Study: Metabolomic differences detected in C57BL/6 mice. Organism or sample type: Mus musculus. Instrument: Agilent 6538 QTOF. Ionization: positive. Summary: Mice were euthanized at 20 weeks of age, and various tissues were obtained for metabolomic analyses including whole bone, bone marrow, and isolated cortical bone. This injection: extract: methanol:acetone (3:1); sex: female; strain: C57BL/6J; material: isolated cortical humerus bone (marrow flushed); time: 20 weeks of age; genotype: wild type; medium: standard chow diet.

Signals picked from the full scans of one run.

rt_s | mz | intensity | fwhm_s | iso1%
225 | 498.674 | 1.7e3 | 11 | -
225 | 752.556 | 1.6e3 | 11 | -
225 | 922.468 | 1.4e3 | 8 | -
225 | 742.525 | 1.4e3 | 10 | -
225 | 818.541 | 1.4e3 | 5 | -
227 | 270.014 | 1.7e3 | 12 | -
227 | 692.598 | 1.5e3 | 16 | -
227 | 268.052 | 1.3e3 | 14 | -
228 | 254.810 | 5.5e3 | 16 | -
228 | 1165.693 | 5.2e3 | 12 | 62
228 | 240.834 | 4.0e3 | 25 | -
228 | 450.739 | 2.2e3 | 19 | -
228 | 862.521 | 1.6e3 | 8 | -
228 | 718.602 | 1.5e3 | 10 | -
228 | 560.711 | 1.5e3 | 20 | -
228 | 860.525 | 1.5e3 | 8 | -
228 | 850.496 | 1.5e3 | 14 | -
228 | 1006.440 | 1.3e3 | 12 | -
229 | 588.343 | 9.4e3 | 14 | 68
229 | 256.807 | 4.9e3 | 12 | -
229 | 284.044 | 4.2e3 | 18 | -
229 | 1169.668 | 3.8e3 | 14 | 57
229 | 158.114 | 3.1e3 | 20 | -
229 | 628.336 | 1.9e3 | 11 | -
229 | 340.002 | 1.6e3 | 15 | -
229 | 466.716 | 1.6e3 | 18 | -
229 | 648.618 | 1.5e3 | 11 | -
229 | 508.695 | 1.5e3 | 14 | -
231 | 604.318 | 9.1e3 | 11 | 52
231 | 604.814 | 5.5e3 | 7 | 64
231 | 597.829 | 2.2e3 | 8 | -
231 | 202.175 | 2.2e3 | 11 | -
231 | 644.674 | 1.7e3 | 11 | -
231 | 848.634 | 1.7e3 | 16 | -
231 | 802.561 | 1.5e3 | 7 | -
231 | 602.695 | 1.5e3 | 10 | -
231 | 374.813 | 1.5e3 | 18 | -
231 | 634.638 | 1.4e3 | 12 | -
231 | 672.419 | 1.4e3 | 15 | -
231 | 786.592 | 1.3e3 | 11 | -
231 | 628.703 | 1.3e3 | 10 | -
232 | 200.064 | 9.3e3 | 16 | -
232 | 184.089 | 4.7e3 | 15 | -
232 | 266.840 | 4.1e3 | 20 | -
232 | 697.292 | 3.6e3 | 11 | -
232 | 770.619 | 1.8e3 | 8 | -
232 | 626.699 | 1.8e3 | 11 | -
232 | 250.075 | 1.7e3 | 15 | -
232 | 687.263 | 1.5e3 | 8 | -
232 | 896.559 | 1.5e3 | 12 | -
232 | 358.834 | 1.5e3 | 11 | -
232 | 618.671 | 1.5e3 | 22 | -
233 | 229.149 | 6.6e3 | 15 | -
233 | 318.157 | 5.3e3 | 11 | -
233 | 681.323 | 4.6e3 | 11 | 30
233 | 238.836 | 4.3e3 | 25 | -
233 | 266.835 | 3.6e3 | 12 | -
233 | 442.800 | 2.8e3 | 12 | -
233 | 671.292 | 2.5e3 | 10 | -
233 | 434.765 | 2.4e3 | 19 | -
233 | 460.770 | 1.9e3 | 14 | -
233 | 131.959 | 1.9e3 | 11 | -
233 | 790.674 | 1.9e3 | 11 | -
233 | 416.797 | 1.8e3 | 14 | -
233 | 257.979 | 1.6e3 | 7 | -
233 | 880.578 | 1.5e3 | 12 | -
233 | 912.533 | 1.5e3 | 14 | -
233 | 364.781 | 1.4e3 | 19 | -
233 | 922.565 | 1.4e3 | 7 | -
233 | 476.747 | 1.4e3 | 15 | -
233 | 870.549 | 1.4e3 | 10 | -
233 | 518.730 | 1.3e3 | 19 | -
233 | 576.685 | 1.3e3 | 18 | -
233 | 882.579 | 1.3e3 | 7 | -
235 | 264.839 | 8.1e3 | 18 | -
235 | 242.922 | 5.7e3 | 15 | -
235 | 250.862 | 4.9e3 | 22 | -
235 | 104.958 | 3.4e3 | 5 | -
235 | 636.409 | 2.6e3 | 8 | -
235 | 655.349 | 2.4e3 | 15 | 74
235 | 458.771 | 2.3e3 | 12 | -
235 | 190.908 | 2.3e3 | 14 | -
235 | 432.766 | 2.3e3 | 11 | -
235 | 448.741 | 1.9e3 | 12 | -
235 | 502.751 | 1.9e3 | 15 | -
235 | 654.699 | 1.8e3 | 8 | -
235 | 840.600 | 1.6e3 | 8 | -
235 | 628.694 | 1.6e3 | 25 | -
235 | 468.800 | 1.6e3 | 7 | -
235 | 890.620 | 1.6e3 | 8 | -
235 | 384.837 | 1.6e3 | 12 | -
235 | 728.631 | 1.5e3 | 10 | -
235 | 720.692 | 1.5e3 | 5 | -
235 | 822.626 | 1.5e3 | 11 | -
235 | 864.607 | 1.5e3 | 8 | -
235 | 838.603 | 1.5e3 | 11 | -
235 | 570.737 | 1.5e3 | 8 | -
235 | 930.601 | 1.4e3 | 7 | -
235 | 174.934 | 1.4e3 | 8 | -
235 | 242.277 | 1.4e3 | 11 | -
236 | 116.102 | 7.0e3 | 25 | -
236 | 292.208 | 4.9e3 | 10 | -
236 | 627.334 | 4.6e3 | 12 | -
236 | 139.910 | 4.0e3 | 16 | -
236 | 185.162 | 4.0e3 | 16 | -
236 | 226.948 | 3.5e3 | 16 | -
236 | 124.920 | 2.5e3 | 18 | -
236 | 274.870 | 2.4e3 | 12 | -
236 | 418.794 | 2.3e3 | 12 | -
236 | 282.271 | 2.1e3 | 14 | -
236 | 368.864 | 1.9e3 | 11 | -
236 | 158.959 | 1.7e3 | 7 | -
236 | 612.725 | 1.5e3 | 11 | -
236 | 486.778 | 1.5e3 | 7 | -
236 | 696.686 | 1.4e3 | 14 | -
236 | 568.745 | 1.3e3 | 11 | -
236 | 906.590 | 1.3e3 | 10 | -
237 | 283.049 | 5.5e3 | 19 | -
237 | 258.896 | 3.8e3 | 14 | -
237 | 314.187 | 2.3e3 | 12 | -
237 | 358.044 | 1.9e3 | 8 | -
237 | 312.083 | 1.8e3 | 10 | -
237 | 666.391 | 1.7e3 | 7 | -
237 | 453.157 | 1.5e3 | 7 | -
237 | 641.358 | 1.4e3 | 5 | -
237 | 932.591 | 1.4e3 | 8 | -
237 | 494.814 | 1.4e3 | 7 | -
239 | 342.070 | 3.9e3 | 10 | -
239 | 653.330 | 3.7e3 | 8 | -
239 | 326.097 | 2.7e3 | 10 | -
239 | 647.361 | 2.4e3 | 15 | 108
239 | 648.839 | 2.4e3 | 7 | -
239 | 306.072 | 2.3e3 | 16 | -
239 | 225.985 | 2.3e3 | 8 | -
239 | 650.346 | 2.0e3 | 12 | -
240 | 610.352 | 8.0e3 | 14 | 77
240 | 669.302 | 5.8e3 | 10 | -
240 | 317.953 | 5.2e3 | 5 | -
240 | 188.031 | 4.0e3 | 8 | -
240 | 345.061 | 3.6e3 | 5 | -
240 | 329.087 | 3.4e3 | 7 | -
240 | 217.103 | 2.7e3 | 8 | -
240 | 174.015 | 2.1e3 | 14 | -
242 | 114.065 | 9.0e3 | 15 | -
242 | 320.090 | 5.3e3 | 11 | -
242 | 115.048 | 2.6e3 | 14 | -
242 | 1213.694 | 2.5e3 | 10 | 76
242 | 694.430 | 1.9e3 | 11 | -
243 | 323.033 | 8.0e3 | 11 | -
243 | 290.096 | 3.7e3 | 12 | -
243 | 380.992 | 3.1e3 | 11 | -
243 | 412.936 | 2.2e3 | 14 | -
243 | 650.852 | 2.0e3 | 10 | -
244 | 390.912 | 8.7e3 | 14 | -
244 | 448.048 | 5.7e3 | 8 | -
244 | 301.049 | 5.2e3 | 10 | -
244 | 1209.720 | 3.6e3 | 16 | 67
244 | 605.892 | 3.6e3 | 12 | -
244 | 422.854 | 2.9e3 | 7 | -
244 | 448.866 | 2.6e3 | 11 | -
244 | 702.417 | 2.0e3 | 11 | -
244 | 688.896 | 1.9e3 | 11 | -
244 | 776.800 | 1.8e3 | 8 | -
244 | 317.847 | 1.5e3 | 14 | -
246 | 642.918 | 9.7e3 | 8 | 25
246 | 163.975 | 9.1e3 | 8 | -
246 | 406.881 | 7.0e3 | 22 | -
246 | 420.012 | 6.9e3 | 7 | -
246 | 537.906 | 6.5e3 | 11 | -
246 | 486.003 | 5.7e3 | 11 | -
246 | 374.934 | 5.2e3 | 12 | -
246 | 658.888 | 4.6e3 | 10 | -
246 | 553.881 | 4.5e3 | 11 | -
246 | 392.909 | 4.3e3 | 14 | -
246 | 408.882 | 4.0e3 | 12 | -
246 | 700.869 | 4.0e3 | 15 | -
246 | 805.885 | 3.8e3 | 8 | -
246 | 426.064 | 3.8e3 | 7 | -
246 | 470.028 | 3.4e3 | 11 | -
246 | 920.931 | 3.4e3 | 7 | -
246 | 521.927 | 3.3e3 | 7 | -
246 | 936.902 | 3.2e3 | 5 | -
246 | 501.972 | 2.9e3 | 11 | -
246 | 994.860 | 2.5e3 | 7 | -
246 | 914.924 | 2.4e3 | 5 | -
246 | 952.877 | 2.3e3 | 5 | -
246 | 742.856 | 2.2e3 | 8 | -
246 | 760.831 | 2.0e3 | 11 | -
246 | 863.844 | 2.0e3 | 8 | -
246 | 567.004 | 1.8e3 | 5 | -
246 | 905.823 | 1.8e3 | 5 | -
246 | 923.799 | 1.6e3 | 10 | -
246 | 968.857 | 1.5e3 | 7 | -
246 | 244.089 | 1.5e3 | 14 | -
246 | 921.807 | 1.5e3 | 8 | -
247 | 294.997 | 7.1e3 | 7 | -
247 | 610.971 | 6.5e3 | 7 | -
247 | 511.893 | 6.3e3 | 10 | -
247 | 773.934 | 5.7e3 | 7 | -
247 | 457.967 | 5.7e3 | 7 | -
